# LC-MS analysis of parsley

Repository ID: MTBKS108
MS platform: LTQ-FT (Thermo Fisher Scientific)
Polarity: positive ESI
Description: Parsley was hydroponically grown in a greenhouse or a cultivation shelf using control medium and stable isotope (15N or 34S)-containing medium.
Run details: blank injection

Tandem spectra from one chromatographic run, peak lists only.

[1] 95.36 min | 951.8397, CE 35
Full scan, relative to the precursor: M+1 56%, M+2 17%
#m/z,relative abundance
935.926,100
697.672,29
935.054,15
431.296,8
933.501,8
909.181,4
683.535,3
701.297,3
430.658,3
698.591,2
919.251,2
449.276,2
448.505,2
545.366,2
884.815,2

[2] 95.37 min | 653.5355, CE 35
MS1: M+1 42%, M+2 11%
#m/z,relative abundance
635.572,100
403.292,7
323.274,4
401.458,4
621.418,3
599.610,3
593.293,3
387.307,3
389.365,2
385.316,2

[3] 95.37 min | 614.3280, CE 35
#m/z,relative abundance
596.356,100
597.444,87
595.397,68
567.676,56
568.581,26
415.387,26
521.311,17
572.763,16
553.503,16
581.598,15
327.300,14
525.588,14
579.347,13
501.128,13
565.079,12
374.688,12
578.232,11
330.232,11
493.393,10
419.196,10
585.814,10
463.495,10
508.993,10
591.353,10
371.265,10
360.352,10
344.427,9
389.416,9
441.444,9
287.100,9
519.572,8
554.671,8
323.272,7
425.331,7
383.411,7
435.273,7

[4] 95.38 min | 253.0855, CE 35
#m/z,relative abundance
151.058,100
235.227,34
238.135,21
225.104,20
128.924,12
211.145,11
123.151,11
197.224,10
179.141,10
185.108,8
217.200,7
168.915,6
195.227,6
175.016,6
207.175,6
155.171,5
166.941,5
152.066,5
209.238,5
147.021,5
107.028,5
165.084,4
193.200,4
141.105,4
166.176,3
103.079,3
121.076,3
183.118,3
194.139,3
159.138,2
239.126,2
212.074,2
127.126,2
177.033,2

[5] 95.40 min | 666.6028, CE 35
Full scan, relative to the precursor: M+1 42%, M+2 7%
#m/z,relative abundance
649.785,100
648.952,37
622.228,18
621.279,18
603.326,15
609.326,13
639.517,12
635.551,11
631.930,11
389.291,11
625.449,10
433.454,10
439.270,10
583.333,9
525.051,7
457.325,7
604.247,6
581.512,6
537.401,6
650.925,6
637.803,6
479.331,6
311.336,6
551.704,6
594.461,6
341.166,6
515.462,6
383.378,6
453.425,5
321.181,5
595.632,5
379.191,5
600.517,4
565.729,4
613.764,4
494.600,4

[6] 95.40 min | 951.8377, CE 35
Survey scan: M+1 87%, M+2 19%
#m/z,relative abundance
935.932,100
697.710,40
935.134,28
951.824,14
431.284,13
933.612,10
701.506,7
683.191,7
448.810,5
909.890,5
670.018,5
749.897,4
447.078,4
908.560,3
671.732,3
464.908,2
625.590,2
921.388,2

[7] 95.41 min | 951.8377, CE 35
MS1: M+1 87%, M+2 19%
#m/z,relative abundance
935.836,100
936.832,32
697.633,29
431.208,16
698.573,8
701.477,6
449.104,4
702.706,3
683.228,3
684.842,3
432.058,3
665.413,2
434.260,2
433.165,2

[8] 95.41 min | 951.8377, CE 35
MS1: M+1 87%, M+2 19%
#m/z,relative abundance
936.949,100
698.653,29
937.865,22
936.249,12
432.262,7
699.751,5
702.344,4
671.710,3
697.578,3
431.193,3
448.139,3
434.281,3

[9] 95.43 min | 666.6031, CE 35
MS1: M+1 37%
#m/z,relative abundance
648.648,100
649.859,32
623.002,24
311.273,18
647.714,17
630.671,17
371.326,13
579.421,12
342.160,11
620.637,11
554.428,10
621.458,10
549.244,10
270.027,9
415.100,9
553.259,9
503.794,8
646.164,8
271.245,7
358.133,7
313.311,6
504.686,6
364.239,6
325.713,6
449.826,5
495.723,5
595.676,5
510.197,5
444.078,5
232.255,5
663.001,5
523.860,5
363.320,5
336.380,5
592.449,5
517.416,5

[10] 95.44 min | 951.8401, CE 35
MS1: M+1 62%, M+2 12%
#m/z,relative abundance
935.917,100
697.627,41
935.298,33
431.258,10
683.466,5
567.601,4
701.367,4
933.979,3
448.916,3
541.458,3
689.375,2
447.116,2
698.756,2
515.356,2
914.789,2

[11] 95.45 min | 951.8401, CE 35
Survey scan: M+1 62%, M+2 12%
#m/z,relative abundance
935.836,100
936.847,46
697.640,35
431.139,12
701.548,11
698.682,10
683.421,4
446.942,4
669.621,4
934.695,4
371.210,3
433.301,3
906.516,3
449.226,2
684.458,2
838.551,2

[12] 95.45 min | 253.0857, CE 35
#m/z,relative abundance
151.048,100
235.237,39
225.164,20
238.120,19
128.992,14
217.192,10
211.102,8
197.031,8
169.109,6
151.977,6
207.193,5
195.114,5
155.188,5
95.064,4
119.084,4
179.195,4
160.934,4
109.133,4
123.042,4
175.121,3
212.082,3
147.028,3
229.965,3
82.982,3
177.053,3
191.183,3
209.948,3
135.169,3
183.126,3
137.036,3
102.875,2
185.173,2
236.185,2
104.978,2
149.131,2
164.990,2

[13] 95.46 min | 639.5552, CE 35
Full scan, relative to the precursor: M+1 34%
#m/z,relative abundance
621.553,100
389.422,94
387.202,45
407.202,43
620.856,34
369.294,22
611.745,21
371.415,18
388.361,13
429.868,9
205.048,8
405.928,7
187.026,6
191.043,6
622.586,6
579.499,6
404.821,5
219.182,5
553.510,5
370.656,4
359.361,4
610.992,4
603.153,4
233.218,4
215.003,4
467.140,4
255.001,3
551.223,3
319.254,3
373.337,3
200.992,3
317.308,3
247.141,3
249.270,3
584.060,3
412.041,3

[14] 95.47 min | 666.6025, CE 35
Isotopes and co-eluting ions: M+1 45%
#m/z,relative abundance
648.699,100
630.341,18
620.650,17
649.712,14
621.510,13
606.343,12
453.377,11
622.694,10
421.019,10
637.810,10
626.231,9
548.457,9
576.666,9
631.004,9
599.601,9
647.674,8
617.714,7
642.789,7
367.054,6
476.169,6
624.713,6
463.407,6
610.054,5
257.129,5
619.446,5
371.351,4
312.778,4
326.387,4
325.213,4
431.230,4
657.041,3
603.688,3
209.212,3
306.315,3
399.395,3
612.831,3

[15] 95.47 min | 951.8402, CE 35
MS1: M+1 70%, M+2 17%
#m/z,relative abundance
935.794,100
936.912,41
697.630,35
698.768,11
701.500,9
431.145,9
683.296,9
684.816,3
433.235,3
933.971,3
448.873,3
702.743,2
671.719,2
432.086,2

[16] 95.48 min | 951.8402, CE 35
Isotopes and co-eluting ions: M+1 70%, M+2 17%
#m/z,relative abundance
936.846,100
937.766,29
698.618,28
699.669,10
697.616,9
431.324,9
702.540,5
935.500,5
432.183,4
671.850,4
684.516,4
656.567,3
433.176,3
449.488,3
693.188,3
787.686,3
907.177,3
893.692,2
840.141,2
672.772,2
703.678,2

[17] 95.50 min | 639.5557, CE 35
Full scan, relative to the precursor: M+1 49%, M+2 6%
#m/z,relative abundance
389.306,100
621.564,85
407.109,39
387.172,38
620.839,27
611.549,23
371.434,18
369.261,14
388.227,11
205.081,7
553.447,7
405.174,6
313.019,6
622.526,6
233.041,5
596.630,5
603.041,5
373.332,4
593.196,4
581.314,4
303.228,4
370.811,4
275.111,4
219.107,4
289.115,4
430.068,3
345.205,3
419.356,3
495.770,3
291.060,3
305.224,3
337.018,3
607.494,3
190.891,3
331.234,3
429.236,3

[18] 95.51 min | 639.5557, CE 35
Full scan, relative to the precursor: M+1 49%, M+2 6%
#m/z,relative abundance
622.636,100
390.318,93
389.339,78
408.000,72
623.536,70
388.320,36
407.090,32
409.057,23
387.228,22
612.698,21
391.431,20
595.525,18
372.359,16
371.320,15
406.425,12
609.596,12
594.730,11
579.463,9
249.246,9
405.476,9
218.889,8
384.868,7
430.029,7
289.004,7
370.346,7
282.282,6
596.424,6
605.523,6
369.204,6
311.381,6
351.192,6
313.367,5
610.966,5
624.836,5
191.050,5
373.420,5

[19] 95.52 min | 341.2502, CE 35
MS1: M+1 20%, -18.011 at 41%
#m/z,relative abundance
323.221,100
247.163,9
173.105,7
305.294,7
121.049,6
142.957,5
109.062,4
325.155,4
169.093,3
312.275,3
251.286,3
313.196,3
159.028,3
106.929,3
149.052,3
324.203,3
271.304,3
298.824,3
296.233,2
123.040,2
197.180,2
171.127,2
245.157,2
189.116,2
297.322,2

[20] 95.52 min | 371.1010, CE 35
#m/z,relative abundance
355.116,100
352.376,14
353.327,10
259.228,2

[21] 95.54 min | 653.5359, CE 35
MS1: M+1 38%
#m/z,relative abundance
635.662,100
636.692,65
403.442,11
387.155,8
401.410,7
323.340,6
439.447,5
324.313,5
443.464,5
637.570,4
389.369,4
634.984,4
599.670,4
371.260,4
383.293,3
402.680,3
265.215,3
618.454,3
404.397,2
425.423,2
605.646,2
600.778,2
406.895,2
622.226,2

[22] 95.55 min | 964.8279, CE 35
#m/z,relative abundance
949.869,100
947.936,75
697.638,57
919.426,54
683.618,47
711.771,26
946.976,19
769.796,19
431.228,17
949.054,16
751.519,16
737.440,14
625.718,11
699.824,11
701.450,11
905.808,11
615.814,10
698.624,10
957.070,10
781.831,10
497.593,10
765.587,9
921.863,9
684.914,9
309.345,9
931.652,8
449.428,8
665.843,8
579.727,7
695.588,7
714.430,7
815.448,7
911.292,6
746.847,6
649.555,6
502.503,6

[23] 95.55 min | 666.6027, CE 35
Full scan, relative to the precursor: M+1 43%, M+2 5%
#m/z,relative abundance
650.523,100
623.273,46
651.375,30
283.330,23
622.271,22
632.762,16
311.343,15
235.009,13
338.404,11
381.084,11
605.911,11
624.434,11
458.504,10
613.408,9
566.209,8
493.247,8
601.473,8
607.354,8
611.479,7
640.674,7
469.465,7
389.295,7
642.599,7
557.349,6
329.344,6
587.234,6
522.920,5
604.898,5
477.374,5
524.632,5
399.809,5
638.347,5
580.332,5
593.630,5
383.259,5
415.000,5

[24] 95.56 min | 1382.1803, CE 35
#m/z,relative abundance
1226.475,100
1321.303,87
1296.817,60
1186.168,52
1013.811,37
1320.371,31
1070.091,29
1210.801,26
1212.964,25
950.917,25
925.860,19
1065.873,17
742.623,12
938.693,10
1099.777,10

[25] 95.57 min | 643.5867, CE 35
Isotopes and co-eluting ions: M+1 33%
#m/z,relative abundance
625.533,100
626.501,35
606.893,23
389.457,22
349.433,16
390.687,15
607.713,15
392.669,13
624.544,13
204.111,12
372.148,11
622.860,11
356.293,10
409.466,10
312.326,10
597.422,9
555.786,9
585.515,8
615.829,8
593.443,7
433.062,7
273.220,7
548.367,7
410.069,7
331.386,6
545.442,6
610.564,6
383.448,6
583.731,6
567.728,6
598.272,6
510.734,6
525.544,6
323.059,6
614.682,6
491.171,5

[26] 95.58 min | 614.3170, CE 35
#m/z,relative abundance
595.554,100
596.495,76
597.259,68
567.644,53
568.604,35
415.292,26
553.620,23
577.555,18
582.455,17
573.052,16
565.544,15
578.661,14
509.471,13
367.201,13
265.155,11
554.878,11
510.748,11
586.791,11
404.320,10
579.331,10
333.245,9
552.725,9
569.881,9
522.404,9
255.102,8
441.343,8
432.373,8
581.711,8
593.554,7
483.472,6
292.365,6
484.302,6
547.581,6
497.411,6
467.467,6
540.465,6

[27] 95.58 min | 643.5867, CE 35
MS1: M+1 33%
#m/z,relative abundance
626.611,100
625.823,88
627.370,58
597.776,36
459.358,28
583.601,27
568.661,21
312.053,20
585.918,17
447.322,17
599.055,16
602.821,16
395.427,15
582.709,15
433.054,14
391.181,14
373.059,13
389.374,13
572.480,13
601.609,13
599.702,12
540.822,12
587.000,12
280.968,12
522.926,11
215.041,11
509.413,10
580.058,10
367.067,9
398.301,8
628.060,8
567.961,8
430.102,8
333.297,8
344.876,8
423.481,7

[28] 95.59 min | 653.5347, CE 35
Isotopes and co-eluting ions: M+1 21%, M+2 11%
#m/z,relative abundance
635.628,100
636.645,56
403.281,10
387.193,8
323.335,7
265.268,7
389.390,6
324.370,5
599.581,5
401.407,5
443.447,5
600.458,4
406.673,3
404.334,3
439.245,3
617.613,3
371.165,2
637.441,2
247.287,2

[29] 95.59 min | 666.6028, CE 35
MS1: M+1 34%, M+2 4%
#m/z,relative abundance
650.685,100
649.860,65
624.009,42
623.334,29
651.714,18
311.214,18
633.226,18
625.064,15
313.300,13
340.320,12
324.669,12
415.225,11
605.544,11
565.421,9
631.846,8
621.031,8
417.288,8
622.533,8
390.144,8
582.838,7
514.523,7
465.121,7
642.016,7
407.900,6
435.123,6
321.280,6
419.269,6
592.468,6
406.169,6
601.113,6
364.209,6
498.438,5
418.387,5
636.490,5
619.239,5
523.381,5

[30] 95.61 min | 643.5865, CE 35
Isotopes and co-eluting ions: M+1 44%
#m/z,relative abundance
624.853,100
625.585,79
607.535,34
626.676,23
597.002,19
408.980,17
615.776,15
585.553,13
598.722,13
579.242,13
433.224,11
509.662,11
510.721,11
634.170,9
598.086,9
602.397,9
471.391,9
557.521,9
467.060,9
393.333,8
611.454,8
554.905,8
512.464,8
383.066,8
564.272,7
461.350,7
431.178,7
189.124,7
612.462,7
371.201,6
583.453,6
410.740,6
268.968,6
528.030,6
578.056,6
601.675,6

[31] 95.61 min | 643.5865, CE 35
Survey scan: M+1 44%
#m/z,relative abundance
626.517,100
627.505,97
625.577,53
389.406,42
598.249,38
599.454,28
609.395,22
636.344,21
331.349,20
602.110,18
616.102,16
612.405,16
567.232,14
568.860,13
585.389,13
497.271,13
523.054,12
394.976,12
516.577,12
603.168,11
433.723,11
608.491,10
312.894,10
447.370,10
545.477,9
509.304,9
459.342,9
471.440,9
336.864,8
415.201,8
583.701,8
584.340,8
449.450,7
586.698,7
517.630,7
469.840,7

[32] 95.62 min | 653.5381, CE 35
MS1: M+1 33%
#m/z,relative abundance
635.615,100
636.697,65
403.316,10
401.376,7
265.301,7
387.372,6
443.442,6
599.752,6
471.396,4
383.461,4
439.384,4
608.191,4
600.700,4
613.141,4
618.638,3
617.681,3
404.312,3
429.323,3
610.708,2
406.841,2
637.703,2

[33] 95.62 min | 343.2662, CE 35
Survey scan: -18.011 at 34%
#m/z,relative abundance
325.339,100
314.375,39
249.167,4
109.088,4
151.164,2
122.932,2
327.369,2
247.283,2

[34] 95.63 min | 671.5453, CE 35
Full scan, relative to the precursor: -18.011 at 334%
#m/z,relative abundance
653.322,100
625.775,33
624.784,16
654.333,13
265.294,13
567.120,11
626.761,11
609.661,8
639.265,7
351.210,6
399.358,6
613.743,5
283.053,5
293.250,5
597.502,4
610.377,4
343.330,4
309.093,4
469.424,4
353.387,4
337.072,4
567.956,3
472.321,3
425.321,3
368.758,3
433.441,3
224.989,3
655.675,3
611.546,3
615.700,3
595.772,3
513.617,3
429.470,3
544.716,3
415.314,3
651.427,3

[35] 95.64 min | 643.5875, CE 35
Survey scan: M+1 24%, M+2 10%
#m/z,relative abundance
625.488,100
624.678,43
585.555,25
567.419,18
389.478,17
433.001,14
597.419,12
626.554,12
555.717,10
409.364,10
279.086,9
612.312,9
614.957,9
583.716,9
284.266,8
569.261,8
390.278,8
371.172,7
599.895,7
336.835,7
584.544,7
469.564,7
331.226,6
341.289,6
335.373,6
525.429,6
509.543,6
434.200,6
342.366,6
367.327,6
369.384,6
392.452,6
601.750,6
272.982,5
615.699,5
607.735,5

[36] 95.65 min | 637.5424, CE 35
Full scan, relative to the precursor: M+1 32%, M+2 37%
#m/z,relative abundance
619.571,100
387.201,55
618.627,36
601.457,14
407.106,12
620.546,10
405.028,10
309.367,10
385.271,9
317.313,9
411.225,9
591.638,8
191.047,7
592.431,7
575.764,6
463.472,6
219.009,6
577.139,5
525.330,5
465.571,5
335.391,5
233.119,5
451.493,5
205.063,5
299.283,5
369.370,5
596.008,5
355.431,5
377.462,5
345.194,5
573.527,4
600.284,4
389.342,4
537.443,4
404.146,4
441.270,4

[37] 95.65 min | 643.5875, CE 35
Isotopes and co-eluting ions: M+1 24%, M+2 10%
#m/z,relative abundance
627.447,100
626.685,79
625.986,48
598.630,40
459.246,36
389.466,35
331.249,23
391.098,20
585.643,20
609.991,16
582.755,15
523.296,15
447.161,13
615.663,12
586.785,11
603.162,10
590.904,10
431.517,9
600.710,9
608.535,9
567.472,9
393.232,8
353.354,8
557.482,8
454.809,8
211.235,7
480.672,7
613.023,7
361.419,7
599.731,6
417.183,6
265.317,6
384.269,6
577.774,6
395.234,6
432.933,6

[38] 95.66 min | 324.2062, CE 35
#m/z,relative abundance
268.174,100
306.352,4
212.209,3

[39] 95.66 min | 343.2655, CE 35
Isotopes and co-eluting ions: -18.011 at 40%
#m/z,relative abundance
325.321,100
314.390,28
249.283,5
307.329,4
297.361,4
151.146,3
109.079,3
326.184,3
301.289,3
273.169,3
111.033,3
311.178,2
327.072,2
123.091,2

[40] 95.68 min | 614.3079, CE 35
#m/z,relative abundance
596.397,100
595.611,84
597.451,84
567.651,53
578.113,35
415.362,29
568.637,26
569.488,23
582.382,22
555.279,19
553.583,18
510.656,17
371.390,17
509.563,15
315.190,14
324.683,14
353.380,13
577.364,13
405.352,13
385.186,13
332.130,12
341.112,12
539.693,12
537.358,11
227.180,11
282.970,11
429.195,11
333.218,11
439.441,10
525.584,10
331.134,10
375.242,9
265.137,9
360.365,9
515.551,9
551.347,9
